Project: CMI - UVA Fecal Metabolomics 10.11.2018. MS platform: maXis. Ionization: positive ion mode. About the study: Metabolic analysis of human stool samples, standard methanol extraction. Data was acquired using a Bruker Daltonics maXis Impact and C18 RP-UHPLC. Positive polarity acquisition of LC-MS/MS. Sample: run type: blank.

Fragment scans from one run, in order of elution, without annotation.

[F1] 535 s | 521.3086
521.3107 = 100, 475.9840 = 5, 459.2467 = 6, 362.2756 = 10, 308.9868 = 5, 300.0752 = 7, 299.0617 = 9, 297.9167 = 6, 295.0962 = 7, 283.8539 = 6, 254.1266 = 5, 247.0262 = 5, 238.8757 = 6, 229.0497 = 7, 226.1503 = 5, 218.8498 = 6, 214.9542 = 7, 197.0750 = 6, 190.8995 = 6, 185.0773 = 6, 184.0799 = 6, 174.9861 = 5, 170.0934 = 6, 168.0797 = 7, 153.0041 = 6, 139.0717 = 5, 109.1016 = 6, 109.0621 = 6

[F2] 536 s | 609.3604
609.3610 = 100, 564.3897 = 4, 563.3657 = 3, 554.3828 = 6, 516.8474 = 4, 427.2259 = 4, 339.1477 = 4, 325.3267 = 3, 310.3164 = 4, 308.0074 = 3, 297.2733 = 4, 273.1836 = 4, 268.3026 = 3, 255.1252 = 4, 233.1739 = 5, 228.0906 = 3, 183.0664 = 3, 177.1136 = 4, 175.1286 = 6, 165.0834 = 3, 157.1267 = 6, 157.1004 = 10, 151.0110 = 3, 141.8637 = 4, 126.0243 = 4, 117.0876 = 10, 108.0860 = 6, 81.0321 = 4

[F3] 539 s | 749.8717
679.4611 = 28, 621.4214 = 22, 563.3802 = 21, 505.3446 = 34, 447.3004 = 10, 427.2978 = 15, 399.0049 = 10, 371.2320 = 15, 215.1457 = 12, 213.1085 = 11, 206.1394 = 14, 190.9046 = 10, 186.1188 = 25, 185.2401 = 10, 185.1161 = 13, 175.1316 = 34, 166.1257 = 26, 157.1204 = 12, 137.1058 = 51, 118.0913 = 15, 117.0896 = 100, 115.0772 = 31, 115.0532 = 11, 108.0847 = 56, 101.0946 = 14, 99.0800 = 45, 87.0439 = 34, 81.0300 = 23

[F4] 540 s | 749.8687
737.5022 = 15, 680.4554 = 10, 679.4645 = 11, 621.4170 = 19, 563.3817 = 17, 505.3349 = 24, 447.2927 = 25, 389.2464 = 21, 301.0607 = 9, 291.2093 = 11, 244.1652 = 17, 233.1739 = 23, 233.1459 = 11, 215.1468 = 18, 195.8044 = 16, 195.1530 = 16, 190.8994 = 10, 186.1163 = 13, 175.1331 = 42, 166.1268 = 17, 157.1211 = 26, 137.1025 = 18, 117.0896 = 100, 115.0749 = 45, 108.0839 = 35, 99.0801 = 47, 87.0441 = 32, 81.0284 = 18

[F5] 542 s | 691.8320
689.5965 = 18, 621.4232 = 19, 563.3607 = 17, 505.3353 = 25, 447.2889 = 22, 360.7484 = 19, 331.2118 = 16, 282.2822 = 35, 273.1801 = 14, 265.2490 = 14, 233.1742 = 49, 224.1684 = 28, 215.1451 = 26, 214.1397 = 13, 195.1502 = 17, 186.1225 = 36, 175.1299 = 47, 166.1276 = 59, 159.1384 = 13, 157.1246 = 46, 137.1062 = 39, 117.0910 = 100, 115.0758 = 23, 108.0870 = 40, 101.0952 = 25, 99.0802 = 30, 87.0439 = 61, 81.0302 = 41

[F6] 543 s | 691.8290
689.5974 = 18, 623.4290 = 15, 621.4202 = 19, 563.3742 = 41, 447.2903 = 37, 389.2539 = 22, 282.2760 = 30, 273.1895 = 36, 244.1640 = 21, 233.1782 = 32, 215.1701 = 13, 195.1499 = 31, 175.1346 = 37, 173.0291 = 13, 166.1291 = 32, 157.1289 = 23, 140.0726 = 13, 137.1069 = 60, 117.0911 = 78, 115.0735 = 68, 108.0855 = 100, 101.0938 = 32, 99.0802 = 38, 88.0481 = 18, 87.0421 = 64, 81.0691 = 19, 81.0301 = 41, 79.0633 = 19

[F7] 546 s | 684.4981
681.4885 = 7, 667.6383 = 8, 666.6343 = 8, 665.6275 = 8, 664.6260 = 13, 648.6173 = 11, 474.7879 = 7, 437.2665 = 7, 366.1402 = 7, 349.2389 = 7, 291.2152 = 7, 280.2608 = 12, 251.1264 = 8, 235.1863 = 6, 233.1762 = 19, 204.1542 = 10, 195.8071 = 6, 176.1351 = 12, 175.1353 = 52, 157.1216 = 10, 138.1245 = 6, 137.1077 = 27, 117.0903 = 100, 115.0750 = 30, 108.0856 = 24, 101.0964 = 20, 99.0790 = 22, 87.0425 = 39

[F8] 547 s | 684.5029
666.6415 = 11, 666.5938 = 12, 665.6181 = 9, 664.6171 = 16, 483.3423 = 9, 367.2742 = 14, 365.1305 = 13, 291.2234 = 14, 233.1735 = 41, 224.1698 = 11, 224.0185 = 10, 175.1301 = 42, 158.1199 = 8, 157.1249 = 14, 137.1067 = 49, 121.0982 = 10, 118.0928 = 13, 117.0901 = 100, 116.0759 = 23, 115.0757 = 24, 108.0840 = 23, 107.0773 = 8, 99.0810 = 29, 97.1006 = 8, 97.0609 = 8, 93.0669 = 8, 87.0427 = 22, 81.0677 = 12

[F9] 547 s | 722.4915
687.5128 = 8, 686.4368 = 21, 685.4313 = 24, 665.4518 = 13, 664.4712 = 37, 663.4518 = 100, 608.3912 = 14, 607.3906 = 31, 551.3277 = 35, 496.2771 = 37, 495.2651 = 93, 440.2122 = 16, 439.2003 = 55, 438.2893 = 8, 385.1470 = 11, 383.1339 = 18, 328.0827 = 19, 327.0743 = 54, 251.0446 = 29, 233.1762 = 14, 185.1298 = 12, 175.1284 = 8, 159.1161 = 8, 117.0889 = 17, 115.0713 = 11, 105.0718 = 10, 101.0953 = 14, 95.0866 = 8

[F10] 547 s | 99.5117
98.0052 = 18, 97.0095 = 100, 91.0062 = 3, 88.0039 = 31, 84.9466 = 6, 83.9982 = 10, 79.9985 = 6, 78.9988 = 15

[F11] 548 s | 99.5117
98.0071 = 79, 97.9872 = 14, 97.0105 = 100, 93.0011 = 12, 89.0018 = 26, 88.0038 = 76, 83.9936 = 22, 78.9986 = 18

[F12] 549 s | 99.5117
98.0065 = 38, 97.1280 = 3, 97.0084 = 100, 93.0006 = 7, 89.0016 = 15, 88.0045 = 36, 84.9935 = 4, 83.9965 = 13, 79.0007 = 27

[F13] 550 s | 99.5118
98.0028 = 30, 97.0086 = 93, 96.9821 = 11, 96.8610 = 13, 89.0021 = 14, 88.0031 = 100, 84.9467 = 5, 79.9961 = 7, 78.9976 = 11, 76.9329 = 10

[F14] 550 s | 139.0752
139.0741 = 100, 125.9600 = 4, 121.1045 = 6, 116.9687 = 12, 96.8993 = 7, 81.0689 = 5, 80.0793 = 8

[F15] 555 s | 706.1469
706.1512 = 100, 680.4795 = 6, 679.4677 = 11, 621.4191 = 6, 588.6046 = 5, 579.9782 = 6, 469.4156 = 5, 467.3146 = 9, 438.7756 = 7, 438.3059 = 7, 366.1263 = 7, 365.1384 = 54, 364.2325 = 5, 363.1697 = 5, 329.2021 = 7, 287.0854 = 5, 255.1604 = 5, 210.0827 = 6, 192.9022 = 5, 191.9102 = 5, 186.1216 = 5, 175.1334 = 12, 175.0708 = 5, 117.0885 = 10, 115.0754 = 7, 101.0603 = 8, 99.0782 = 5, 81.0280 = 5

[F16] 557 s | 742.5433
483.3517 = 5, 407.3121 = 4, 367.2713 = 4, 349.2567 = 5, 337.1146 = 3, 291.2162 = 5, 233.1740 = 25, 195.1531 = 5, 193.1407 = 3, 176.1394 = 6, 175.1323 = 58, 173.1144 = 6, 166.1291 = 12, 159.1390 = 4, 158.1305 = 3, 157.1211 = 16, 137.1057 = 30, 118.0948 = 20, 117.0907 = 100, 117.0583 = 3, 115.0752 = 32, 108.0854 = 45, 101.0958 = 16, 99.0796 = 36, 97.0641 = 4, 87.0438 = 36, 81.0694 = 5, 79.0627 = 6

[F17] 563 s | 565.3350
565.3349 = 100, 563.3741 = 5, 563.3347 = 5, 547.5172 = 4, 519.3259 = 5, 450.0573 = 4, 409.3013 = 4, 337.0961 = 5, 327.3426 = 7, 311.3168 = 6, 310.3099 = 8, 309.3301 = 3, 299.3371 = 3, 299.3072 = 4, 282.2770 = 24, 265.2488 = 3, 202.0569 = 3, 193.1960 = 4, 171.1329 = 3, 166.1269 = 6, 158.0666 = 3, 149.1344 = 4, 140.8830 = 3, 140.0431 = 3, 136.0649 = 3, 109.0961 = 3, 107.0829 = 3, 101.1006 = 3

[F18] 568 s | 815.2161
813.6916 = 9, 764.5461 = 16, 503.1118 = 10, 430.0946 = 12, 429.0812 = 17, 415.0450 = 16, 360.0299 = 10, 359.0241 = 19, 358.0705 = 11, 357.0663 = 20, 356.0711 = 34, 355.0717 = 100, 300.0649 = 19, 299.0614 = 83, 285.0123 = 9, 281.0504 = 14, 266.9987 = 12, 264.2695 = 10, 240.0969 = 13, 239.0942 = 40, 226.0396 = 10, 225.0424 = 22, 221.0859 = 18, 175.1375 = 13, 167.0523 = 10, 149.0452 = 23, 117.0903 = 24, 99.0822 = 10

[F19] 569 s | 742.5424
541.3647 = 6, 505.3422 = 6, 481.4091 = 7, 456.9713 = 5, 432.8875 = 5, 367.2673 = 8, 308.2977 = 8, 291.2144 = 14, 262.1911 = 6, 233.1730 = 25, 224.1716 = 8, 223.0662 = 6, 209.0798 = 7, 175.1323 = 64, 166.1268 = 19, 159.9614 = 6, 157.1199 = 13, 146.1100 = 15, 137.1045 = 27, 117.0906 = 100, 115.0752 = 44, 108.0865 = 37, 101.0916 = 9, 100.0827 = 6, 99.0810 = 30, 97.0675 = 12, 87.0411 = 25, 81.0716 = 6

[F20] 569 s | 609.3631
609.3615 = 100, 607.6138 = 5, 606.6227 = 8, 589.6098 = 4, 588.6112 = 9, 563.3865 = 2, 531.7083 = 2, 390.2548 = 2, 383.2125 = 2, 354.3736 = 3, 340.3604 = 3, 311.2857 = 2, 284.2943 = 6, 283.2618 = 3, 267.2832 = 7, 266.2864 = 12, 247.1672 = 2, 209.1964 = 2, 199.0527 = 2, 183.0616 = 2, 165.1670 = 2, 143.0797 = 2, 137.0562 = 2, 133.0935 = 2, 123.1165 = 2, 119.0886 = 2, 99.0741 = 2, 81.0692 = 2

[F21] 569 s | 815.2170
813.6822 = 32, 813.2442 = 20, 764.5256 = 56, 764.1918 = 56, 503.1019 = 18, 418.9867 = 19, 359.0228 = 23, 356.0651 = 74, 355.0712 = 60, 301.0619 = 21, 299.0629 = 100, 295.1007 = 23, 285.0067 = 23, 281.0473 = 57, 266.9948 = 19, 265.2734 = 24, 265.0188 = 20, 240.0464 = 18, 239.0927 = 50, 225.0409 = 27, 222.0879 = 20, 221.0842 = 33, 167.0565 = 35, 149.0428 = 29, 147.0640 = 55, 117.0934 = 32, 101.0954 = 20, 87.0427 = 33

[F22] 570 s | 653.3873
653.3909 = 100, 651.6531 = 3, 651.5616 = 3, 650.6474 = 9, 639.4214 = 3, 633.6285 = 14, 632.6302 = 22, 614.6211 = 6, 524.8011 = 3, 449.2585 = 3, 413.2016 = 3, 339.1112 = 3, 338.1102 = 11, 337.1049 = 75, 302.3046 = 4, 302.2558 = 3, 284.2860 = 3, 266.2899 = 4, 264.2673 = 5, 251.1283 = 4, 227.0937 = 4, 205.0867 = 3, 201.0186 = 3, 193.0520 = 3, 155.0180 = 2, 117.0919 = 3, 108.0889 = 2, 95.0873 = 5

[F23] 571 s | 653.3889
653.3892 = 100, 651.6455 = 4, 650.6357 = 9, 650.5802 = 4, 634.6311 = 3, 633.6453 = 11, 632.6340 = 16, 601.7829 = 3, 357.1655 = 3, 355.0695 = 3, 339.1002 = 4, 338.1112 = 17, 337.1065 = 79, 296.2993 = 3, 284.2965 = 11, 266.2804 = 7, 265.2815 = 4, 264.2722 = 9, 251.1277 = 3, 227.0893 = 3, 183.0689 = 3, 164.0782 = 3, 122.1037 = 3, 121.0644 = 4, 118.0948 = 3, 109.1019 = 3, 107.0884 = 3, 81.0648 = 4

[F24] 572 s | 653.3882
653.3879 = 100, 651.6451 = 6, 651.4224 = 5, 650.6471 = 7, 650.4371 = 6, 649.3483 = 4, 633.6441 = 6, 632.6329 = 14, 614.6230 = 7, 608.3908 = 5, 338.1118 = 15, 337.1050 = 81, 315.1446 = 6, 309.2548 = 5, 284.2909 = 20, 279.2953 = 4, 278.2866 = 11, 271.1150 = 4, 267.2832 = 4, 265.2700 = 9, 264.2703 = 14, 228.0933 = 7, 227.0892 = 5, 198.0824 = 4, 141.0520 = 4, 118.0888 = 4, 111.0804 = 4, 95.0803 = 5

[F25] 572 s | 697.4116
697.4127 = 100, 695.6432 = 5, 463.2256 = 6, 438.2964 = 6, 397.3526 = 10, 351.7211 = 8, 351.1736 = 6, 337.1145 = 5, 335.2883 = 6, 257.1968 = 5, 247.1116 = 6, 227.0207 = 8, 209.0744 = 8, 199.0549 = 7, 197.1036 = 5, 197.0845 = 7, 171.0876 = 5, 169.1104 = 5, 155.0333 = 5, 148.0862 = 5, 139.0675 = 5, 129.0906 = 7, 123.1041 = 7, 121.0998 = 7, 121.0644 = 6, 99.0436 = 5, 89.0580 = 6, 87.0408 = 5

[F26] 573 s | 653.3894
653.3889 = 100, 651.5660 = 5, 651.3270 = 3, 650.4415 = 4, 634.6468 = 4, 633.6393 = 10, 632.6267 = 9, 406.1610 = 4, 349.3625 = 4, 339.1138 = 3, 338.1029 = 8, 337.1063 = 50, 319.1429 = 5, 284.2944 = 8, 278.2834 = 6, 266.2780 = 9, 264.2749 = 13, 264.2468 = 5, 255.1250 = 3, 254.2882 = 5, 248.1623 = 4, 227.0869 = 4, 176.0730 = 4, 156.0387 = 4, 142.9951 = 4, 140.0418 = 4, 123.1174 = 5, 111.1195 = 4

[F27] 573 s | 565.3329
565.3344 = 100, 563.3234 = 12, 547.5486 = 8, 493.2488 = 6, 429.4166 = 6, 414.1287 = 6, 407.3789 = 6, 337.1018 = 6, 327.2985 = 6, 327.0813 = 6, 310.3104 = 22, 309.3268 = 9, 308.2930 = 11, 299.3069 = 6, 283.2807 = 10, 282.2784 = 18, 280.2609 = 11, 258.2380 = 7, 239.0888 = 10, 227.1215 = 6, 198.0496 = 6, 194.1624 = 6, 155.0658 = 6, 142.0289 = 7, 131.0671 = 7, 126.0651 = 6, 125.0166 = 6, 97.0654 = 9

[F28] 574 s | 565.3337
565.3359 = 100, 563.5520 = 6, 563.3216 = 3, 517.3180 = 3, 447.2342 = 3, 391.1699 = 3, 343.8054 = 3, 327.3362 = 4, 311.3108 = 4, 310.3199 = 7, 309.2878 = 4, 308.3004 = 3, 299.3098 = 8, 282.2806 = 20, 282.2404 = 4, 281.2694 = 3, 280.2665 = 3, 227.1254 = 3, 211.0883 = 3, 202.0025 = 3, 190.0942 = 3, 161.0938 = 3, 160.0068 = 4, 125.0555 = 5, 115.9662 = 3, 111.0420 = 3, 109.1036 = 4, 97.0664 = 5

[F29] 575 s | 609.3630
609.3582 = 100, 607.6168 = 4, 607.5545 = 7, 606.6192 = 10, 606.5512 = 3, 590.5609 = 4, 589.6355 = 3, 588.6150 = 5, 563.3523 = 7, 560.1891 = 3, 551.3271 = 3, 311.2958 = 3, 311.1306 = 3, 308.0243 = 4, 305.1713 = 3, 267.2862 = 8, 266.2850 = 11, 222.8619 = 3, 208.0350 = 3, 184.0755 = 4, 179.1060 = 6, 173.0140 = 3, 145.1023 = 4, 125.0829 = 3, 115.9672 = 3, 107.0885 = 3, 97.0666 = 5, 95.0473 = 3

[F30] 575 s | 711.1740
709.5887 = 12, 506.3361 = 10, 505.3163 = 14, 447.2898 = 44, 445.2788 = 17, 397.3949 = 9, 389.2560 = 29, 366.1368 = 16, 365.1376 = 39, 313.2015 = 11, 291.2188 = 19, 233.1712 = 30, 215.1407 = 14, 206.1376 = 13, 195.1488 = 18, 186.1256 = 23, 185.1163 = 15, 166.1295 = 20, 157.1228 = 17, 157.1001 = 11, 137.1060 = 27, 117.0907 = 100, 115.0780 = 27, 108.0850 = 45, 99.0806 = 18, 87.0439 = 35, 81.0312 = 45, 79.0639 = 15

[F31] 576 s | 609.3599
609.3602 = 100, 607.3468 = 4, 606.6290 = 7, 606.3805 = 3, 563.3647 = 5, 493.3116 = 3, 411.0043 = 3, 393.3274 = 3, 365.1333 = 4, 340.3623 = 5, 337.1031 = 3, 324.3044 = 3, 295.1546 = 3, 285.3104 = 4, 285.0468 = 4, 284.2940 = 4, 272.1597 = 3, 268.3005 = 6, 266.2873 = 24, 250.9788 = 4, 225.0392 = 3, 190.9065 = 4, 172.0871 = 3, 147.0662 = 3, 140.0710 = 3, 126.0256 = 3, 111.0429 = 4, 101.0592 = 3

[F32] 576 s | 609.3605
609.3599 = 100, 607.6166 = 7, 606.6223 = 8, 590.6311 = 3, 588.6057 = 12, 567.9540 = 4, 497.2363 = 4, 402.0902 = 4, 375.1713 = 5, 340.3604 = 5, 337.1076 = 4, 310.3000 = 4, 303.1594 = 4, 284.2939 = 5, 282.2773 = 3, 266.2855 = 24, 255.1217 = 4, 244.0800 = 4, 241.2150 = 3, 217.0371 = 4, 211.8805 = 4, 203.0253 = 3, 195.1032 = 4, 185.0089 = 4, 123.0782 = 6, 98.1069 = 4, 97.0633 = 7, 94.0733 = 4

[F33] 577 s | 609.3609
609.3628 = 100, 606.6411 = 4, 593.6140 = 3, 589.6139 = 4, 588.6231 = 4, 588.5861 = 3, 425.3070 = 3, 392.1409 = 4, 343.2260 = 2, 341.3316 = 3, 340.3577 = 4, 331.1329 = 3, 311.3150 = 3, 310.3012 = 6, 275.2739 = 3, 266.2810 = 19, 232.9830 = 3, 227.0842 = 2, 209.9825 = 3, 189.0658 = 4, 181.0699 = 3, 155.0309 = 3, 131.1083 = 3, 125.0994 = 3, 123.0785 = 4, 111.0436 = 4, 99.0432 = 3, 86.1027 = 2

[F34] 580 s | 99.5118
98.0034 = 12, 97.0094 = 100, 93.9465 = 4, 90.0020 = 4, 89.0015 = 8, 88.0033 = 52, 83.9972 = 3, 78.9991 = 11

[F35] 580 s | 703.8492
603.6313 = 5, 579.9891 = 7, 537.3363 = 6, 426.2948 = 5, 365.1402 = 25, 331.2321 = 5, 299.0574 = 5, 291.2119 = 6, 239.0917 = 7, 233.9859 = 5, 233.1787 = 10, 225.0415 = 5, 211.0370 = 6, 196.9920 = 5, 191.1227 = 5, 176.1394 = 6, 175.1340 = 44, 166.1318 = 5, 157.1006 = 7, 137.1054 = 21, 118.0885 = 7, 117.0910 = 100, 115.0742 = 18, 108.0855 = 27, 99.0790 = 28, 87.0415 = 22, 81.0687 = 10, 79.0646 = 7

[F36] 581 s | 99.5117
98.0075 = 28, 97.0088 = 100, 89.0028 = 7, 88.0035 = 47, 82.9385 = 7, 81.0341 = 6, 78.9964 = 8

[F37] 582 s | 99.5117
98.0073 = 25, 97.0084 = 100, 92.9971 = 6, 92.9434 = 6, 88.0051 = 29, 84.9445 = 7, 78.9964 = 7, 76.9335 = 5

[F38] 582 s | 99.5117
98.0077 = 39, 97.0808 = 9, 97.0087 = 76, 93.9984 = 8, 89.0032 = 17, 88.0045 = 100, 78.9997 = 8

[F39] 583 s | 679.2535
677.5745 = 10, 677.4979 = 8, 675.5157 = 6, 565.0454 = 5, 514.5598 = 5, 366.1358 = 12, 365.1358 = 100, 338.1041 = 12, 337.3077 = 6, 337.1049 = 55, 311.8547 = 6, 310.3127 = 7, 302.2963 = 5, 287.2417 = 6, 265.2556 = 11, 265.2025 = 7, 253.8607 = 8, 237.1111 = 7, 197.0801 = 10, 196.8569 = 6, 196.1284 = 6, 195.1000 = 8, 177.0856 = 6, 170.0088 = 8, 147.0819 = 5, 143.0003 = 12, 121.1008 = 6, 85.0672 = 7

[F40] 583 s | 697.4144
697.4173 = 100, 694.5601 = 4, 621.4037 = 4, 447.2248 = 4, 383.1921 = 4, 378.1984 = 5, 377.2351 = 4, 361.1690 = 6, 325.2196 = 4, 323.2322 = 4, 314.9472 = 4, 291.0144 = 3, 271.1629 = 4, 261.9002 = 4, 223.1287 = 4, 221.1227 = 4, 217.0012 = 5, 211.0580 = 5, 209.0093 = 5, 205.0845 = 4, 163.1456 = 4, 137.1016 = 5, 134.0966 = 4, 125.0173 = 4, 115.0737 = 4, 111.0733 = 4, 101.0986 = 3, 99.0815 = 3

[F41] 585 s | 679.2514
677.5693 = 9, 677.4428 = 12, 677.3993 = 9, 676.4814 = 7, 439.3712 = 9, 367.1401 = 14, 366.1422 = 22, 365.2226 = 13, 365.1372 = 100, 338.1064 = 8, 337.1035 = 54, 312.2958 = 8, 307.1571 = 10, 285.0750 = 9, 279.2810 = 8, 272.9968 = 9, 265.2517 = 7, 249.1882 = 9, 247.2315 = 7, 234.1958 = 9, 191.1075 = 7, 186.1212 = 10, 181.1613 = 8, 173.1216 = 8, 161.0874 = 7, 155.1411 = 9, 118.8698 = 8, 107.0837 = 12

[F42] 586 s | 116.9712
116.9712 = 100, 98.9618 = 14, 92.9469 = 15

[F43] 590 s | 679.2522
677.4579 = 5, 675.4497 = 5, 605.2324 = 4, 496.8429 = 4, 450.0026 = 4, 367.1719 = 4, 367.1368 = 4, 366.1404 = 32, 365.1353 = 100, 338.1058 = 14, 337.1059 = 69, 329.1587 = 5, 311.1631 = 4, 292.0385 = 4, 265.2519 = 4, 255.1935 = 5, 255.1249 = 5, 234.8687 = 4, 225.0429 = 7, 219.2050 = 4, 190.9042 = 5, 177.1166 = 5, 175.1385 = 4, 173.1401 = 4, 127.1109 = 4, 123.1181 = 4, 117.0878 = 5, 99.0807 = 4

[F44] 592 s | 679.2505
676.5273 = 4, 630.9913 = 4, 597.9396 = 4, 589.6509 = 4, 588.6692 = 4, 545.3769 = 4, 367.1066 = 6, 366.1416 = 22, 365.1364 = 100, 363.9836 = 5, 338.1135 = 11, 337.1028 = 40, 311.2981 = 4, 278.2230 = 4, 262.1163 = 4, 239.9109 = 5, 219.1716 = 5, 211.0994 = 5, 208.9088 = 4, 190.9020 = 17, 175.1360 = 4, 163.1136 = 5, 162.1384 = 6, 136.1132 = 5, 111.0830 = 4, 108.0827 = 8, 97.0656 = 4, 95.0887 = 5

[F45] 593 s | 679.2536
677.4506 = 8, 677.3415 = 5, 676.4561 = 7, 675.6912 = 6, 675.5227 = 5, 675.0067 = 5, 637.1742 = 5, 554.8728 = 5, 519.3046 = 4, 488.7762 = 5, 383.0087 = 5, 366.1282 = 12, 365.1332 = 100, 351.8891 = 4, 340.1326 = 7, 338.1110 = 10, 337.1048 = 37, 311.3101 = 5, 280.2925 = 4, 264.2752 = 7, 226.7960 = 7, 211.0985 = 4, 204.0877 = 5, 188.9178 = 5, 148.0801 = 5, 113.0584 = 7, 111.1171 = 4, 95.0458 = 4

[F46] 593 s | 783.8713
783.8718 = 100, 781.6694 = 3, 780.5173 = 3, 778.9457 = 3, 737.4978 = 4, 735.5065 = 3, 726.4995 = 2, 725.4982 = 8, 525.3635 = 3, 445.2891 = 3, 438.8015 = 4, 438.2955 = 6, 371.2324 = 3, 328.1927 = 2, 291.2072 = 3, 290.1550 = 4, 274.1902 = 2, 244.1663 = 4, 233.1740 = 5, 215.1674 = 3, 213.1064 = 3, 186.1268 = 4, 175.1373 = 3, 157.0980 = 5, 117.0903 = 8, 115.0776 = 4, 101.0950 = 4, 87.0451 = 7

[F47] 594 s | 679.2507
677.4277 = 17, 675.6412 = 8, 664.6660 = 9, 659.6373 = 9, 651.6741 = 12, 637.1761 = 11, 419.9206 = 8, 367.1390 = 10, 366.1299 = 16, 365.1371 = 100, 341.1529 = 13, 337.1096 = 82, 327.0636 = 9, 307.1621 = 10, 264.2653 = 15, 246.9407 = 12, 224.0591 = 8, 216.9239 = 11, 175.1317 = 12, 171.1194 = 9, 159.1195 = 10, 148.0794 = 9, 137.0577 = 9, 135.0785 = 10, 123.0413 = 9, 117.0886 = 10, 99.0449 = 9, 95.0871 = 10

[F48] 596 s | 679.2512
677.4633 = 11, 675.9814 = 5, 636.9326 = 7, 600.7104 = 5, 563.0068 = 6, 366.1376 = 13, 365.1373 = 100, 343.1728 = 6, 338.1130 = 14, 337.1081 = 43, 315.9280 = 8, 312.8779 = 6, 311.3210 = 5, 283.1267 = 8, 271.1034 = 5, 266.9959 = 7, 264.2667 = 6, 217.1970 = 7, 192.1800 = 7, 181.0877 = 7, 176.9835 = 5, 163.0783 = 7, 153.0032 = 6, 126.0539 = 5, 125.0939 = 5, 114.0960 = 6, 110.1009 = 5, 87.0424 = 5
